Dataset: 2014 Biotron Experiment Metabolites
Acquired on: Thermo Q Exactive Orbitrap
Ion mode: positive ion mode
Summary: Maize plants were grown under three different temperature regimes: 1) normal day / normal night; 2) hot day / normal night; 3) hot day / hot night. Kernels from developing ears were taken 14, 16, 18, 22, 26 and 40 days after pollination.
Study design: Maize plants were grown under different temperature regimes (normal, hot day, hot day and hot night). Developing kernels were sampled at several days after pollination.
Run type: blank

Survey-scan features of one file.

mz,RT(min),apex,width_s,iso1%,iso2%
81.521,7.99,2.5e6,5,-,-
89.507,7.99,5.9e5,2,-,-
102.034,8.00,2.2e7,6,-,-
149.118,8.00,1.3e6,5,6,-
110.522,8.00,5.5e5,4,-,-
83.061,8.02,1.8e7,6,-,-
90.527,8.02,3.3e6,4,-,-
81.521,8.04,2.4e6,2,-,-
111.541,8.05,8.0e5,172,-,-
130.159,8.07,7.6e5,27,9,-
102.034,8.08,2.1e7,4,-,-
90.527,8.08,3.3e6,5,-,-
110.522,8.08,5.6e5,5,-,-
81.521,8.11,2.5e6,4,-,-
81.521,8.14,2.4e6,1,-,-
90.527,8.15,3.1e6,2,-,-
102.034,8.16,2.3e7,3,-,-
89.507,8.16,5.9e5,10,-,-
110.522,8.18,5.6e5,4,-,-
90.527,8.19,3.1e6,5,-,-
81.521,8.20,2.4e6,4,-,-
111.040,8.21,8.5e6,257,0,-
89.507,8.22,5.6e5,2,-,-
110.522,8.23,5.8e5,6,-,-
102.034,8.24,2.3e7,4,-,-
81.521,8.24,2.6e6,7,-,-
89.507,8.26,5.6e5,2,-,-
90.527,8.27,3.0e6,1,-,-
89.507,8.28,5.4e5,1,-,-
90.527,8.29,3.1e6,4,-,-
102.034,8.32,2.2e7,5,-,-
110.522,8.33,5.5e5,3,-,-
83.061,8.34,1.5e7,3,-,-
89.507,8.35,5.7e5,2,-,-
167.013,8.36,5.8e6,351,5,-
90.527,8.36,3.1e6,2,-,-
81.521,8.36,2.9e6,2,-,-
147.031,8.36,2.1e6,269,-,-
110.522,8.36,6.1e5,4,-,-
83.061,8.42,1.5e7,5,-,-
89.507,8.43,5.5e5,3,-,-
110.522,8.43,5.5e5,2,-,-
102.034,8.45,2.3e7,7,-,-
90.527,8.46,3.0e6,3,-,-
102.034,8.48,2.3e7,2,-,-
81.521,8.48,2.7e6,8,-,-
89.507,8.49,5.9e5,2,-,-
110.021,8.50,7.5e6,232,-,-
110.522,8.50,5.8e5,5,-,-
194.115,8.53,1.7e6,13,-,-
110.522,8.57,5.9e5,3,-,-
102.034,8.58,2.6e7,8,-,-
81.521,8.58,2.8e6,6,-,-
172.134,8.58,1.0e6,13,11,-
139.018,8.58,4.8e5,257,-,-
81.521,8.64,2.7e6,4,-,-
110.522,8.65,5.4e5,4,-,-
102.034,8.67,2.4e7,4,-,-
90.527,8.67,2.8e6,4,-,-
212.119,8.67,1.4e6,6,13,-
83.061,8.70,1.6e7,18,-,-
89.507,8.71,5.2e5,2,-,-
110.522,8.71,6.0e5,3,-,-
81.521,8.72,2.6e6,3,-,-
110.522,8.74,5.6e5,2,-,-
104.031,8.75,6.2e5,145,-,-
89.507,8.75,5.8e5,2,-,-
102.034,8.76,2.5e7,8,-,-
90.527,8.76,2.9e6,5,-,-
81.521,8.76,2.8e6,2,-,-
110.522,8.76,5.4e5,1,-,-
110.522,8.79,5.9e5,3,-,-
83.061,8.81,1.8e7,7,-,-
89.507,8.82,5.8e5,5,-,-
110.522,8.86,5.9e5,4,-,-
109.023,8.90,5.2e5,301,-,-
90.527,8.90,2.9e6,8,-,-
110.522,8.90,5.8e5,2,-,-
81.521,8.91,2.7e6,1,-,-
89.507,8.91,5.6e5,4,-,-
185.115,8.92,2.3e6,4,8,-
163.133,8.93,1.7e6,4,7,-
110.522,8.93,6.2e5,2,-,-
81.521,8.96,2.8e6,12,-,-
110.522,8.97,5.4e5,2,-,-
83.061,8.99,1.9e7,8,-,-
102.034,9.02,2.6e7,8,-,-
83.061,9.02,1.6e7,2,-,-
89.507,9.04,5.9e5,5,-,-
102.034,9.05,2.6e7,2,-,-
110.522,9.05,5.8e5,5,-,-
239.089,9.06,1.3e6,4,10,-
83.061,9.07,1.8e7,4,-,-
110.522,9.08,5.3e5,2,-,-
90.527,9.09,2.6e6,4,-,-
102.034,9.10,2.4e7,4,-,-
110.522,9.10,5.5e5,1,-,-
83.061,9.13,2.0e7,4,0,-
102.034,9.14,2.4e7,2,-,-
81.521,9.15,2.8e6,4,-,-
90.527,9.17,2.6e6,2,-,-
102.034,9.19,2.4e7,2,-,-
110.522,9.20,6.3e5,6,-,-
89.507,9.21,6.2e5,3,-,-
102.034,9.22,2.7e7,1,-,-
81.521,9.22,3.0e6,4,-,-
90.527,9.22,2.9e6,4,-,-
111.021,9.22,1.5e6,278,-,-
102.536,9.23,2.2e6,301,-,-
102.034,9.24,2.6e7,1,-,-
89.507,9.24,4.9e5,1,-,-
110.522,9.25,5.8e5,4,-,-
81.521,9.28,2.7e6,3,-,-
102.034,9.30,2.4e7,6,-,-
89.507,9.30,5.5e5,2,-,-
110.522,9.32,5.8e5,5,-,-
83.061,9.33,2.2e7,15,-,-
89.507,9.35,5.2e5,3,-,-
102.034,9.36,2.4e7,2,-,-
90.527,9.36,2.6e6,4,-,-
89.507,9.37,5.2e5,3,-,-
110.522,9.39,5.5e5,4,-,-
102.034,9.41,2.5e7,4,-,-
90.527,9.41,2.5e6,7,-,-
110.522,9.45,5.6e5,2,-,-
110.522,9.50,4.9e5,2,-,-
102.034,9.50,2.6e7,5,-,-
81.521,9.51,2.9e6,16,-,-
89.507,9.52,5.2e5,1,-,-
101.072,9.53,3.3e6,66,-,-
208.040,9.53,1.9e6,314,-,-
251.162,9.53,1.0e6,4,14,-
110.522,9.53,5.6e5,5,-,-
83.061,9.55,2.1e7,14,-,-
102.034,9.57,2.5e7,7,-,-
89.507,9.57,5.1e5,3,-,-
81.521,9.57,2.6e6,1,-,-
110.522,9.57,6.2e5,3,-,-
104.031,9.58,6.3e5,100,-,-
81.521,9.60,2.6e6,3,-,-
90.527,9.65,2.4e6,9,-,-
102.034,9.66,2.4e7,2,-,-
101.072,9.67,3.3e6,8,-,-
110.522,9.70,5.7e5,2,-,-
81.521,9.73,2.6e6,7,-,-
102.034,9.74,2.3e7,4,-,-
101.072,9.75,3.5e6,6,-,-
83.061,9.78,2.1e7,10,-,-
102.034,9.79,2.4e7,8,-,-
110.522,9.79,5.7e5,6,-,-
110.522,9.82,5.6e5,3,-,-
83.061,9.83,2.4e7,16,-,-
101.072,9.83,3.7e6,4,-,-
88.076,9.83,9.7e5,509,-,-
411.082,9.83,7.4e5,3,18,6
81.521,9.84,2.6e6,4,-,-
89.507,9.86,5.2e5,5,-,-
81.521,9.87,2.6e6,2,-,-
110.522,9.88,5.5e5,4,-,-
102.034,9.89,2.4e7,7,-,-
90.527,9.89,2.2e6,10,-,-
89.507,9.89,5.3e5,5,-,-
233.078,9.89,8.1e5,4,12,-
81.521,9.94,2.7e6,3,-,-
90.527,9.94,2.1e6,4,-,-
110.522,9.94,5.5e5,3,-,-
89.507,9.96,5.2e5,3,-,-
81.521,9.98,2.6e6,3,-,-
90.527,9.99,2.0e6,2,-,-
101.072,10.03,4.1e6,11,-,-
101.072,10.06,4.2e6,2,-,-
90.527,10.07,2.0e6,4,-,-
110.522,10.14,5.8e5,13,-,-
89.507,10.14,5.0e5,3,-,-
83.061,10.16,2.9e7,9,-,-
101.072,10.16,4.5e6,5,-,-
94.046,10.16,1.1e6,323,-,-
102.034,10.17,2.3e7,2,-,-
81.521,10.17,2.6e6,10,-,-
89.507,10.18,4.9e5,3,-,-
102.034,10.19,2.3e7,1,-,-
102.034,10.21,2.2e7,3,0,-
81.521,10.22,2.5e6,3,-,-
110.522,10.22,5.5e5,7,-,-
83.061,10.24,2.3e7,5,-,-
90.527,10.24,2.0e6,9,-,-
90.527,10.28,2.0e6,3,-,-
81.521,10.29,2.4e6,3,-,-
89.507,10.30,5.0e5,6,-,-
213.146,10.33,3.0e6,4,9,-
191.164,10.33,1.3e6,4,10,-
110.522,10.33,5.3e5,2,-,-
83.061,10.33,2.9e7,5,-,-
110.522,10.34,5.1e5,2,-,-
89.507,10.37,4.9e5,7,-,-
81.521,10.37,2.5e6,10,-,-
102.034,10.38,2.4e7,5,0,-
122.548,10.38,1.2e7,255,-,-
101.072,10.38,4.8e6,13,-,-
123.049,10.38,1.3e6,248,-,-
110.522,10.39,5.2e5,10,-,-
83.061,10.42,2.4e7,3,-,-
101.072,10.42,4.7e6,3,-,-
81.521,10.51,2.3e6,2,-,-
81.521,10.53,2.5e6,6,-,-
101.072,10.54,5.1e6,8,-,-
74.061,10.56,2.8e6,80,-,-
110.522,10.57,4.8e5,2,-,-
101.072,10.61,5.2e6,2,-,-
83.061,10.63,2.4e7,12,-,-
90.527,10.65,1.8e6,8,-,-
81.521,10.69,2.3e6,4,-,-
110.522,10.69,4.9e5,7,-,-
102.034,10.69,2.1e7,3,-,-
244.191,10.70,1.2e6,4,13,-
83.061,10.70,2.4e7,7,-,-
101.072,10.78,6.2e6,10,-,-
83.061,10.79,4.0e7,10,-,-
111.541,10.79,6.0e5,87,-,-
90.527,10.80,1.7e6,5,-,-
102.034,10.81,2.0e7,6,-,-
81.521,10.81,2.2e6,4,-,-
101.072,10.83,5.7e6,3,-,-
193.974,10.84,6.4e5,310,-,-
333.104,10.85,9.9e6,5,16,3
90.527,10.86,1.7e6,2,-,-
102.034,10.87,2.1e7,23,-,-
110.522,10.89,5.0e5,7,-,-
90.527,10.90,1.6e6,16,-,-
101.072,10.91,5.7e6,6,-,-
74.061,10.93,3.4e6,22,-,-
81.521,10.94,1.9e6,3,-,-
83.061,10.95,2.5e7,4,-,-
101.072,10.95,5.7e6,4,-,-
74.061,11.01,3.2e6,4,-,-
101.072,11.06,5.8e6,4,-,-
74.061,11.08,3.3e6,5,-,-
81.521,11.11,2.0e6,4,-,-
101.072,11.11,5.9e6,2,-,-
74.061,11.13,3.4e6,10,-,-
83.061,11.17,2.8e7,18,-,-
101.072,11.20,6.2e6,5,-,-
90.527,11.20,1.5e6,6,-,-
331.248,11.20,5.0e5,4,21,-
81.521,11.21,1.9e6,6,-,-
101.072,11.24,6.1e6,2,-,-
195.175,11.24,1.0e6,4,15,-
81.521,11.25,1.9e6,6,-,-
111.021,11.25,1.2e6,81,-,-
101.072,11.27,6.4e6,3,-,-
90.527,11.27,1.4e6,3,-,-
74.061,11.27,3.2e6,2,-,-
83.061,11.32,3.2e7,2,-,-
101.072,11.32,6.6e6,4,-,-
105.043,11.32,3.9e6,27,-,-
102.034,11.34,1.7e7,8,-,-
90.527,11.34,1.3e6,4,-,-
83.061,11.35,2.6e7,2,-,-
101.072,11.36,6.6e6,2,-,-
74.061,11.38,3.5e6,9,-,-
83.061,11.39,2.7e7,3,-,-
90.527,11.39,1.3e6,1,-,-
105.043,11.41,3.5e6,1,-,-
81.521,11.41,1.7e6,4,-,-
90.527,11.42,1.3e6,9,-,-
101.072,11.44,6.6e6,4,-,-
74.061,11.48,3.4e6,2,-,-
81.521,11.48,1.7e6,3,-,-
83.061,11.51,2.8e7,3,-,-
101.072,11.52,6.9e6,10,-,-
228.196,11.52,1.1e6,15,-,-
250.178,11.52,1.1e6,15,13,-
74.061,11.54,3.2e6,2,-,-
83.061,11.55,2.7e7,4,-,-
90.527,11.57,1.2e6,2,-,-
74.061,11.57,3.2e6,1,-,-
81.521,11.57,1.7e6,6,-,-
83.061,11.62,2.6e7,1,-,-
279.094,11.62,5.3e5,4,20,-
74.061,11.65,3.3e6,5,-,-
81.521,11.66,1.7e6,2,-,-
81.521,11.69,1.5e6,2,-,-
83.061,11.71,2.9e7,10,-,-
101.072,11.73,7.2e6,9,-,-
74.061,11.73,3.7e6,2,-,-
90.977,11.74,6.6e5,614,-,-
81.521,11.75,1.4e6,5,-,-
90.527,11.75,1.1e6,17,-,-
74.061,11.76,3.6e6,2,-,-
74.061,11.79,3.7e6,5,-,-
331.248,11.79,5.3e5,5,20,-
101.072,11.82,7.2e6,3,-,-
81.521,11.88,1.4e6,5,-,-
81.521,11.90,1.3e6,1,-,-
83.061,11.91,2.9e7,11,-,-
81.521,11.92,1.3e6,1,-,-
101.072,11.93,7.6e6,11,-,-
74.061,11.93,3.6e6,5,-,-
74.061,11.99,3.8e6,8,-,-
81.521,12.01,1.2e6,2,-,-
83.061,12.02,2.9e7,5,-,-
90.527,12.05,9.0e5,5,-,-
81.521,12.06,1.3e6,6,-,-
101.072,12.07,7.9e6,6,-,-
83.061,12.11,3.0e7,3,-,-
338.266,12.11,9.6e5,4,18,-
74.061,12.11,3.7e6,2,-,-
316.285,12.11,6.0e5,5,17,-
74.061,12.13,3.6e6,1,-,-
83.061,12.14,3.0e7,6,-,-
81.521,12.16,1.1e6,8,-,-
101.072,12.18,8.2e6,6,-,-
74.061,12.20,3.6e6,2,-,-
90.526,12.20,8.0e5,1,-,-
110.021,12.23,4.0e6,12,-,-
90.527,12.25,8.0e5,4,-,-
74.061,12.26,3.6e6,3,-,-
338.266,12.28,4.9e5,6,22,-
81.521,12.29,1.0e6,3,-,-
90.527,12.29,7.5e5,3,-,-
74.061,12.30,3.7e6,4,-,-
311.185,12.30,6.3e5,4,19,-
81.521,12.31,9.9e5,4,-,-
90.527,12.35,7.5e5,3,-,-
81.521,12.38,9.3e5,4,-,-
101.072,12.40,8.9e6,14,-,-
520.341,12.40,5.8e5,21,30,-
105.043,12.40,4.2e6,66,-,-
83.061,12.41,3.1e7,12,-,-
110.021,12.42,3.6e6,3,-,-
81.521,12.44,8.9e5,6,-,-
74.061,12.45,3.5e6,7,-,-
101.072,12.48,8.7e6,3,-,-
110.021,12.48,3.4e6,8,-,-
90.527,12.50,6.7e5,23,-,-
129.128,12.51,6.5e5,4,-,-
74.061,12.52,3.5e6,5,-,-
83.061,12.53,3.2e7,7,-,-
105.043,12.53,4.4e6,6,-,-
354.285,12.57,2.7e6,4,19,2
74.061,12.57,3.4e6,3,-,-
81.521,12.58,7.8e5,2,-,-
81.521,12.61,8.2e5,9,-,-
111.021,12.69,8.0e5,250,-,-
83.061,12.70,4.1e7,13,-,-
200.201,12.70,1.2e7,7,13,-
105.043,12.70,4.5e6,7,-,-
362.327,12.70,1.1e6,6,-,-
199.170,12.72,8.0e5,4,12,-
81.521,12.76,6.7e5,3,-,-
334.235,12.76,5.7e5,5,21,-
74.061,12.76,3.6e6,10,-,-
83.061,12.78,3.3e7,2,-,-
105.043,12.81,4.4e6,14,-,-
81.521,12.82,6.4e5,5,-,-
83.061,12.85,3.6e7,4,-,-
101.072,12.86,9.8e6,23,-,-
219.196,12.88,1.3e6,4,12,-
236.222,12.88,1.2e6,4,12,-
295.191,12.88,1.1e6,4,18,-
81.521,12.90,5.4e5,2,-,-
83.061,12.94,3.4e7,6,-,-
101.072,12.95,1.0e7,6,-,-
81.521,12.95,5.7e5,2,-,-
83.061,12.98,3.3e7,2,-,-
101.072,12.99,1.1e7,2,-,-
101.072,13.03,1.0e7,4,-,-
74.061,13.03,3.8e6,10,-,-
83.061,13.03,3.6e7,4,-,-
105.043,13.07,4.4e6,4,-,-
81.521,13.07,5.8e5,6,-,-
81.521,13.11,5.0e5,3,-,-
74.061,13.14,3.7e6,4,-,-
250.118,13.15,5.7e5,4,12,-
83.061,13.16,3.4e7,5,-,-
81.521,13.18,4.8e5,1,-,-
83.061,13.19,3.6e7,2,-,-
83.061,13.24,3.6e7,6,-,-
74.061,13.24,4.1e6,8,-,-
105.043,13.26,4.4e6,15,-,-
335.100,13.28,9.5e5,19,15,4
183.081,13.32,5.2e5,5,13,-
74.061,13.33,4.1e6,3,-,-
83.061,13.34,3.6e7,7,-,-
101.072,13.39,1.1e7,20,-,-
74.061,13.39,4.2e6,2,-,-
105.043,13.40,4.3e6,6,-,-
74.061,13.45,4.2e6,3,-,-
83.061,13.46,3.6e7,4,-,-
74.061,13.48,4.3e6,2,-,-
101.072,13.50,1.1e7,7,-,-
195.102,13.54,1.5e6,5,11,-
83.061,13.54,3.6e7,3,-,-
105.043,13.56,4.3e6,9,-,-
102.034,13.56,3.6e6,35,-,-
101.072,13.58,1.1e7,5,-,-
83.061,13.67,3.7e7,5,-,-
74.061,13.67,4.2e6,5,4,-
337.105,13.69,6.1e5,5,21,-
101.071,13.71,1.2e7,6,-,-
